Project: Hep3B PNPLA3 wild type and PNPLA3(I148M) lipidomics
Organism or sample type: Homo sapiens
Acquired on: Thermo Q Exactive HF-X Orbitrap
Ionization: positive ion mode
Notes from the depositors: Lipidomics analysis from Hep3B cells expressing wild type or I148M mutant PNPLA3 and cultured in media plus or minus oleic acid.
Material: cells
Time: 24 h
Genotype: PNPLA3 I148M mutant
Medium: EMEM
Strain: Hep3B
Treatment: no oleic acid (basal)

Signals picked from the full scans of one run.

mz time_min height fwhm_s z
1462.0818 10.72 2.0e6 9 1
1638.1462 10.72 1.9e6 8 1
1536.0956 10.72 1.4e6 12 -
201.8895 10.72 9.6e5 6 -
798.5291 10.74 2.0e6 9 -
1451.0864 10.74 1.5e6 10 -
227.0701 10.74 1.1e6 15 -
1524.0950 10.74 9.1e5 5 1
739.6102 10.75 1.0e6 11 -
854.5666 10.76 3.5e6 12 -
1409.1059 10.76 2.4e6 9 -
1444.1773 10.76 1.8e6 6 1
760.6287 10.78 4.6e6 9 1
858.5994 10.78 4.0e6 9 1
713.0730 10.78 2.3e6 10 -
702.0742 10.78 2.3e6 10 -
712.5459 10.78 1.9e6 5 1
737.6396 10.80 4.8e6 11 -
706.8966 10.80 1.8e6 9 -
1424.0659 10.80 1.4e6 7 1
1541.1259 10.80 1.0e6 8 -
1437.0722 10.80 8.9e5 6 -
712.0554 10.81 5.2e6 8 -
701.0833 10.81 5.2e6 10 -
1474.0707 10.81 1.6e6 10 -
1487.0818 10.81 1.3e6 5 -
744.4963 10.82 5.5e6 10 1
722.5531 10.82 4.1e6 5 1
1489.1051 10.82 3.1e6 9 -
706.6519 10.82 2.0e6 6 -
1450.0848 10.82 1.9e6 10 -
786.5023 10.84 5.7e6 8 1
855.5710 10.84 2.2e6 11 -
1596.1031 10.84 1.9e6 4 1
1565.1345 10.84 1.5e6 7 -
482.4045 10.84 1.3e6 4 -
1570.0841 10.86 3.1e6 7 1
726.7966 10.86 2.4e6 5 -
758.3815 10.86 1.4e6 5 -
1554.0534 10.87 5.9e6 6 1
878.5729 10.87 3.4e6 4 1
601.5192 10.87 3.1e6 5 -
520.5091 10.88 4.1e6 6 -
820.5860 10.90 4.0e6 14 1
904.5892 10.90 2.1e6 9 -
1566.1400 10.90 1.1e6 7 -
726.7883 10.93 7.1e6 9 -
727.7817 10.93 3.3e6 9 -
739.4012 10.93 3.3e6 9 -
650.5221 10.93 2.9e6 9 -
905.5964 10.93 2.2e6 8 -
744.0428 10.93 1.4e6 7 -
732.9008 10.94 2.7e6 5 -
664.4916 10.94 2.5e6 8 -
733.1918 10.94 2.1e6 10 -
1486.0798 10.94 1.5e6 14 -
1487.0846 10.96 2.5e6 5 -
1475.5884 10.96 2.1e6 9 2
627.5340 10.97 2.4e6 9 -
770.5074 10.97 2.4e6 22 -
1580.0679 10.97 2.1e6 7 1
812.5193 10.97 1.8e6 6 -
649.5194 10.99 5.7e6 9 -
732.6746 10.99 4.8e6 6 -
882.6124 10.99 2.9e6 8 -
911.5655 11.00 4.8e6 6 1
1643.1121 11.00 3.4e6 4 1
1548.0995 11.00 2.8e6 8 1
1572.0997 11.01 4.6e6 6 1
1546.0850 11.01 1.4e6 8 -
302.7915 11.03 1.6e6 34 -
1488.0971 11.04 3.3e6 14 -
1525.6026 11.04 1.6e6 8 -
783.6405 11.06 3.8e6 10 -
786.5792 11.07 5.6e6 12 -
760.6163 11.07 1.6e6 11 -
1570.0978 11.07 1.6e6 13 -
884.6153 11.09 3.4e6 11 -
302.7883 11.09 1.9e6 25 -
783.4878 11.10 5.4e6 11 -
214.4437 11.10 4.7e6 7 -
778.5373 11.10 3.1e6 10 -
1592.1518 11.10 2.4e6 10 -
1619.1086 11.10 2.1e6 11 -
706.5017 11.10 2.0e6 5 -
782.1591 11.10 1.6e6 4 -
1502.1009 11.10 1.4e6 8 -
805.5541 11.12 4.6e6 11 -
732.4543 11.12 4.1e6 11 -
776.2049 11.13 4.8e6 9 1
789.0133 11.13 4.5e6 10 1
732.6752 11.13 3.0e6 10 -
830.5674 11.13 2.3e6 12 -
1591.1513 11.15 4.9e6 10 -
863.5622 11.16 3.6e6 12 -
1590.1480 11.19 4.4e6 12 -
1430.0212 11.19 3.6e6 6 1
1568.0850 11.19 2.5e6 4 1
1596.1096 11.19 1.7e6 6 -
1448.0686 11.20 6.2e6 12 1
842.5697 11.22 5.6e6 7 1
651.5347 11.22 4.0e6 7 1
214.4462 11.22 3.5e6 16 -
1576.0549 11.23 5.1e6 5 1
1432.0312 11.23 1.7e6 7 -
1548.0994 11.25 6.9e6 9 1
506.4932 11.25 2.4e6 6 -
1575.1181 11.25 1.9e6 15 -
524.5037 11.25 1.8e6 5 -
313.2734 11.25 1.6e6 7 -
302.7952 11.25 1.1e6 6 -
741.4485 11.26 2.0e6 4 -
734.6669 11.28 2.6e6 6 -
746.4456 11.28 2.5e6 4 -
1503.0314 11.28 2.1e6 3 -
1603.0785 11.29 2.0e6 17 1
1602.0730 11.29 1.0e6 10 -
788.5183 11.32 2.6e6 9 1
1574.1158 11.32 1.8e6 8 -
1527.1094 11.33 3.9e6 10 -
1619.1087 11.33 3.4e6 8 1
758.4643 11.33 3.3e6 18 -
758.6971 11.33 2.4e6 13 -
779.5411 11.33 1.6e6 9 -
760.3722 11.35 1.9e6 10 -
772.7797 11.35 1.7e6 9 -
1791.1482 11.36 6.6e6 5 1
909.5457 11.36 4.0e6 7 1
802.6066 11.36 2.0e6 9 -
861.6196 11.36 1.4e6 16 -
341.3048 11.38 1.9e6 6 -
1775.1252 11.38 1.8e6 4 -
214.4440 11.39 3.3e6 6 -
1671.1405 11.39 1.8e6 10 1
750.5352 11.41 3.4e6 11 -
1508.0843 11.41 3.1e6 11 1
1515.0596 11.41 1.9e6 5 -
1545.1574 11.42 1.5e6 12 -
771.5137 11.42 1.2e6 17 -
1558.0865 11.42 1.2e6 7 -
652.5382 11.42 9.6e5 10 -
653.5495 11.45 5.6e6 6 1
1550.1115 11.45 4.6e6 19 1
1568.1574 11.45 1.8e6 21 1
339.2892 11.45 1.4e6 13 -
764.7134 11.47 5.4e6 12 -
752.4985 11.47 5.2e6 12 -
913.5797 11.47 3.0e6 5 -
765.7274 11.47 2.6e6 11 -
753.4893 11.47 2.5e6 22 -
726.7917 11.47 1.5e6 19 -
800.5434 11.47 8.6e5 8 -
1544.1551 11.48 4.2e6 12 -
1509.0788 11.48 2.2e6 5 1
751.5394 11.48 9.9e5 5 -
850.5610 11.48 9.9e5 9 -
1538.1094 11.48 9.2e5 17 -
770.0626 11.48 8.2e5 9 -
754.4795 11.48 8.0e5 5 -
710.9482 11.49 1.1e6 6 -
722.1594 11.49 7.5e5 5 -
723.5104 11.51 4.9e6 11 1
738.5051 11.51 2.9e6 8 1
1432.0382 11.51 2.9e6 5 1
796.5246 11.51 2.7e6 16 1
656.5240 11.51 1.7e6 7 -
795.5642 11.51 1.3e6 10 -
282.2791 11.51 1.2e6 10 -
1421.0159 11.51 1.2e6 14 -
607.3904 11.51 8.2e5 8 -
707.4911 11.51 6.1e5 10 -
1458.0513 11.53 3.5e6 6 1
790.5754 11.53 2.4e6 12 -
1448.0676 11.53 2.1e6 9 1
1547.0909 11.53 8.2e5 13 -
699.6034 11.53 7.6e5 14 -
615.4862 11.53 6.7e5 11 -
556.4413 11.54 9.6e5 14 -
636.4959 11.54 9.6e5 10 -
792.0634 11.54 9.1e5 11 -
831.5717 11.54 5.7e5 5 -
523.4719 11.55 1.9e6 4 -
881.5945 11.55 1.5e6 7 -
1501.1027 11.57 5.7e6 11 1
214.4474 11.57 1.7e6 11 -
1529.0583 11.57 1.6e6 6 1
667.6135 11.57 1.5e6 20 -
683.6087 11.57 1.2e6 19 -
1578.0626 11.57 9.0e5 6 1
246.1011 11.57 6.8e5 9 -
828.6218 11.57 6.7e5 7 -
792.5777 11.58 2.2e6 3 -
1570.1011 11.58 1.6e6 9 1
666.6587 11.58 9.9e5 13 -
764.5214 11.60 5.7e6 8 1
1554.0708 11.60 3.3e6 7 1
834.5266 11.60 2.3e6 11 1
816.5888 11.60 1.7e6 9 -
1528.1212 11.60 1.4e6 15 -
783.5302 11.60 8.5e5 4 -
1484.0663 11.61 4.2e6 7 1
846.6001 11.61 2.8e6 11 1
1503.1096 11.61 1.6e6 10 -
564.5346 11.61 1.2e6 6 -
1548.0952 11.61 1.2e6 4 -
736.6583 11.61 1.0e6 8 -
1624.0798 11.61 9.9e5 6 -
600.4679 11.61 9.1e5 18 -
1596.1174 11.61 8.2e5 10 -
512.4154 11.61 8.0e5 11 -
1513.0917 11.61 7.3e5 4 -
657.5918 11.61 6.4e5 8 -
1463.0868 11.63 9.7e5 5 -
803.6098 11.63 6.9e5 8 -
1478.1138 11.64 1.8e6 23 -
751.5340 11.64 1.3e6 5 -
841.5670 11.64 1.2e6 9 -
687.6312 11.64 9.1e5 16 -
527.4343 11.64 6.2e5 8 -
728.5228 11.66 3.5e6 9 1
1580.0862 11.66 1.4e6 6 1
702.6519 11.66 8.1e5 16 -
1565.1393 11.67 1.3e6 11 -
703.5418 11.67 8.1e5 7 -
684.6114 11.67 6.4e5 9 -
214.4434 11.68 2.4e6 26 -
1496.1471 11.68 1.5e6 17 -
770.5078 11.68 1.3e6 15 -
860.5411 11.68 1.2e6 6 -
654.5536 11.68 9.8e5 7 -
1462.0818 11.68 9.8e5 9 -
665.5984 11.68 9.0e5 16 -
1452.0977 11.68 8.1e5 6 -
723.5975 11.68 7.5e5 12 -
1597.1268 11.68 6.9e5 6 -
816.5738 11.70 4.0e6 7 1
799.5491 11.70 1.3e6 6 -
797.6503 11.70 8.4e5 6 -
736.5687 11.70 7.5e5 10 -
774.5430 11.72 5.7e6 10 1
804.5525 11.72 3.9e6 11 1
1485.1604 11.72 2.1e6 11 1
691.5464 11.72 9.9e5 11 -
1506.2220 11.73 4.9e6 9 1
753.5490 11.73 4.4e6 11 -
759.6947 11.73 3.7e6 9 -
1511.1764 11.73 3.6e6 10 1
791.5713 11.73 2.2e6 9 -
1473.1587 11.73 2.2e6 9 1
892.5897 11.73 2.0e6 6 1
615.5352 11.73 1.8e6 5 -
1479.1172 11.73 1.6e6 19 1
1453.1044 11.73 9.5e5 5 -
726.2391 11.73 9.1e5 9 -
549.4868 11.73 8.9e5 7 -
705.5254 11.73 7.8e5 15 -
753.6932 11.74 5.2e6 12 1
1504.1325 11.74 2.6e6 13 -
214.4471 11.74 2.3e6 4 -
714.9339 11.74 8.9e5 8 -
690.5427 11.76 2.1e6 12 -
584.4730 11.76 9.7e5 24 -
313.2737 11.77 1.6e6 12 -
1466.1133 11.77 1.4e6 8 -
760.7102 11.77 1.3e6 9 -
753.9922 11.77 1.1e6 11 -
784.9872 11.77 8.0e5 9 -
688.5190 11.77 6.8e5 8 -
1499.1765 11.79 6.4e6 10 1
1505.1324 11.79 2.6e6 12 -
778.2006 11.79 2.3e6 16 -
826.5584 11.79 1.5e6 12 -
753.2337 11.79 1.2e6 11 -
792.0626 11.79 1.2e6 17 -
886.6313 11.79 9.9e5 10 -
1536.1809 11.79 8.9e5 7 -
1568.1618 11.80 3.1e6 10 1
822.5400 11.80 2.2e6 14 -
1554.1446 11.80 2.1e6 11 -
1593.1661 11.80 2.0e6 11 -
751.6001 11.80 1.6e6 9 -
1561.1875 11.80 1.6e6 11 1
831.5702 11.82 1.7e6 23 -
863.5628 11.82 1.1e6 22 -
784.6698 11.83 4.1e6 15 -
1052.7090 11.83 3.4e6 8 1
880.5905 11.83 3.2e6 10 1
1492.1308 11.83 3.2e6 11 1
342.3083 11.83 8.0e5 13 -
1530.1482 11.85 5.4e6 11 1
1592.1613 11.85 1.7e6 12 -
1570.1673 11.85 1.5e6 10 -
1506.1336 11.85 1.0e6 9 -
1594.1750 11.86 2.0e6 12 -
1518.1430 11.86 1.7e6 13 -
710.5597 11.86 1.5e6 8 -
743.6036 11.86 1.3e6 16 -
746.9434 11.86 9.6e5 15 -
773.6291 11.86 9.3e5 4 -
807.5709 11.87 7.0e6 61 -
830.5668 11.87 3.0e6 30 -
1556.1616 11.87 2.6e6 16 1
1555.1507 11.87 1.6e6 12 -
570.5469 11.87 1.6e6 7 -
302.7934 11.87 1.0e6 21 -
746.1966 11.87 9.5e5 10 -
1525.1983 11.87 7.9e5 6 -
813.6101 11.89 4.6e6 16 -
818.6060 11.89 1.8e6 29 -
746.6488 11.90 3.8e6 15 -
784.6513 11.90 3.5e6 12 -
339.2892 11.90 3.4e6 13 1
341.3050 11.90 3.1e6 13 -
752.5703 11.90 2.8e6 14 -
740.6421 11.90 2.8e6 16 -
791.0480 11.90 2.3e6 17 -
1488.1002 11.90 2.3e6 9 1
777.5638 11.90 1.9e6 10 -
1527.1184 11.90 1.6e6 16 1
741.6337 11.90 1.2e6 16 -
794.5926 11.92 2.8e6 13 -
820.6083 11.92 2.0e6 10 -
1525.1012 11.92 9.4e5 9 -
591.5336 11.92 9.1e5 6 -
651.5348 11.92 9.0e5 11 -
803.8938 11.92 7.8e5 10 -
601.5192 11.93 4.8e6 8 1
1519.1476 11.93 3.5e6 10 1
367.3206 11.93 1.2e6 13 -
817.3896 11.93 9.3e5 9 -
766.3434 11.93 9.0e5 14 -
302.7893 11.93 7.8e5 10 -
1550.1156 11.95 4.0e6 10 1
563.5034 11.95 2.4e6 10 1
1508.0672 11.95 2.4e6 6 1
1576.1301 11.95 1.9e6 10 1
717.5606 11.95 1.5e6 29 -
1472.0644 11.95 8.1e5 5 1
1512.0981 11.96 4.6e6 9 1
1539.1171 11.96 2.1e6 14 1
1657.1219 11.96 1.3e6 4 -
1524.1014 11.96 1.2e6 14 -
1574.1155 11.96 1.1e6 11 1
1532.0641 11.98 4.7e6 7 1
789.5209 11.98 1.8e6 6 -
911.5624 11.98 1.5e6 7 -
760.3695 11.98 1.2e6 6 -
1560.0979 11.98 1.1e6 7 -
772.7816 11.98 1.0e6 9 -
1558.0805 11.98 8.2e5 7 -
1470.0518 11.98 7.7e5 8 -
1497.0728 11.98 7.7e5 10 -
804.4911 11.98 7.5e5 4 -
914.5841 11.98 7.3e5 4 -
774.5545 11.98 7.2e5 9 -
930.6055 11.99 4.5e6 5 1
653.5499 11.99 2.6e6 7 1
818.5676 11.99 2.4e6 10 -
1498.0817 11.99 1.4e6 10 -
1579.1499 11.99 5.4e5 6 -
762.5633 12.00 1.0e6 7 -
688.5206 12.00 7.1e5 27 -
627.5339 12.02 4.0e6 10 -
1541.1328 12.02 1.2e6 25 -
571.4609 12.02 6.8e5 28 -
1515.1169 12.03 2.0e6 12 -
1538.1122 12.03 1.4e6 16 -
819.5710 12.03 1.3e6 20 -
700.5279 12.03 7.8e5 9 -
790.6054 12.03 7.6e5 17 -
716.5577 12.05 2.9e6 32 -
589.5187 12.05 2.7e6 8 1
790.5357 12.05 2.1e6 10 1
699.6033 12.05 1.1e6 28 -
752.5203 12.05 1.0e6 9 -
850.5597 12.05 7.7e5 10 -
777.6023 12.05 7.3e5 10 -
792.5899 12.06 4.3e6 19 1
693.5621 12.08 1.5e6 23 -
1500.0945 12.08 1.4e6 18 -
556.4418 12.08 1.2e6 40 -
1307.0677 12.08 1.1e6 8 1
695.6448 12.08 5.6e5 14 -
668.6172 12.09 1.3e6 25 -
713.6554 12.11 2.7e6 10 1
282.2790 12.11 8.7e5 9 -
1523.0877 12.11 7.6e5 6 -
802.5345 12.11 7.2e5 11 -
1314.1113 12.11 6.5e5 5 -
728.5202 12.11 5.8e5 20 -
613.5189 12.12 5.5e6 6 1
264.2684 12.12 3.9e6 7 1
502.4980 12.12 3.4e6 7 1
692.5585 12.12 3.0e6 22 -
576.4755 12.12 2.9e6 7 1
776.5170 12.12 2.5e6 5 1
684.2027 12.12 1.4e6 6 1
1344.0796 12.12 1.4e6 8 1
1076.0315 12.12 1.4e6 4 1
1306.0643 12.12 1.4e6 9 -
